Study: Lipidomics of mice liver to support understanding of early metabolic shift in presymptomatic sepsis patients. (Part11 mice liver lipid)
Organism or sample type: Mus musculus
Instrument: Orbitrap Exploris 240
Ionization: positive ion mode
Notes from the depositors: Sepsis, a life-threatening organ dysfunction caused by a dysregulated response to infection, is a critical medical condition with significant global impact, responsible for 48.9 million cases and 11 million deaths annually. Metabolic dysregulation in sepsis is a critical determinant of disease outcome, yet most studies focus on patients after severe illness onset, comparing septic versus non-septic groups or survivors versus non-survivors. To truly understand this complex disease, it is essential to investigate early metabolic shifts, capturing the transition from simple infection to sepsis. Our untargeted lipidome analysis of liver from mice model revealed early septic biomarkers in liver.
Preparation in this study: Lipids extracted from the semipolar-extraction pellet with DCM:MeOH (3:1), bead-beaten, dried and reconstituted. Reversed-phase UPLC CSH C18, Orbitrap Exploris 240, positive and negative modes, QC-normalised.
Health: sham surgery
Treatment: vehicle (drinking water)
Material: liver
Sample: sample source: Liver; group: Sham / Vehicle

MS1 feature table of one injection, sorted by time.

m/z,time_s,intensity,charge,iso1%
866.526,564,3.8e5,-,-
839.533,564,2.3e5,-,-
1186.356,564,2.1e6,1,46
785.580,564,1.0e6,-,-
700.527,564,7.5e5,1,46
757.621,564,7.5e5,-,-
1160.853,564,7.1e5,-,-
1209.349,564,5.8e5,2,141
816.565,564,5.0e5,-,-
822.544,564,5.0e5,-,-
790.554,564,4.6e5,-,-
1230.810,564,4.4e5,-,-
932.519,564,4.2e5,-,-
224.128,565,1.1e6,-,-
881.538,565,6.7e5,-,-
829.558,565,6.4e5,-,-
880.534,565,6.3e5,-,-
834.220,565,5.8e5,-,-
846.541,565,5.3e5,-,-
742.541,565,5.2e5,-,-
464.749,565,4.7e5,-,-
1224.329,565,4.7e5,-,-
1105.169,565,4.6e5,1,89
809.040,565,4.2e5,-,-
1187.861,565,3.9e5,-,-
1227.335,565,3.5e5,2,137
227.452,565,3.2e5,-,-
203.086,565,1.4e6,-,-
851.558,565,1.2e6,1,40
1447.072,565,9.8e5,1,83
840.527,565,8.1e5,1,72
1200.845,565,7.6e5,2,75
400.272,565,6.4e5,-,-
868.546,565,4.5e5,-,-
902.515,565,4.1e5,-,-
974.499,565,3.9e5,-,-
896.498,565,3.6e5,-,-
845.037,565,3.4e5,-,-
1104.174,565,3.4e5,-,-
331.248,565,2.3e5,-,-
779.558,566,2.2e6,2,120
798.599,566,1.9e6,1,46
1185.351,566,1.7e6,2,157
1159.348,566,1.7e6,2,70
912.528,566,1.1e6,1,62
1162.355,566,9.5e5,2,140
813.550,566,9.2e5,2,133
833.672,566,8.9e5,-,-
1201.824,566,6.5e5,1,80
711.576,566,5.8e5,-,-
815.561,566,4.6e5,-,-
1161.353,566,4.6e5,-,-
834.510,566,4.6e5,-,-
1194.844,566,4.4e5,-,-
763.640,566,3.8e5,-,-
1258.826,566,3.3e5,-,-
808.535,566,2.4e5,-,-
496.421,566,2.3e5,-,-
1186.854,567,1.5e6,-,-
916.548,567,1.4e6,-,-
1151.364,567,1.3e6,2,184
684.546,567,9.1e5,-,-
1163.358,567,8.7e5,-,-
824.273,567,7.8e5,-,-
203.081,567,6.7e5,-,-
724.587,567,4.7e5,1,56
1153.364,567,4.2e5,-,-
783.639,567,4.1e5,-,-
817.069,567,3.8e5,2,88
526.432,567,3.5e5,-,-
1193.343,567,6.9e5,2,177
861.519,567,3.8e5,-,-
798.498,567,3.3e5,-,-
1107.166,567,3.1e5,-,-
242.121,567,2.4e5,-,-
847.545,568,7.8e5,-,-
790.556,568,5.4e5,-,-
843.529,568,3.8e5,-,-
891.209,568,3.0e5,-,-
864.264,568,2.7e5,-,-
820.587,569,1.0e6,-,-
928.251,569,8.8e5,-,-
994.527,569,3.9e5,-,-
874.344,569,3.8e5,-,-
860.613,569,2.9e5,-,-
274.274,569,2.2e5,-,-
926.253,569,1.0e6,-,-
918.549,569,5.9e5,-,-
987.542,569,5.6e5,-,-
828.553,569,4.4e5,-,-
614.179,569,3.3e5,-,-
222.113,569,2.6e5,-,-
1042.486,569,2.5e5,-,-
304.300,569,2.2e5,-,-
954.282,570,4.9e5,-,-
482.405,570,3.5e5,-,-
784.639,570,1.9e5,-,-
846.310,571,1.5e6,1,66
955.284,571,5.5e5,1,68
892.216,571,2.6e5,-,-
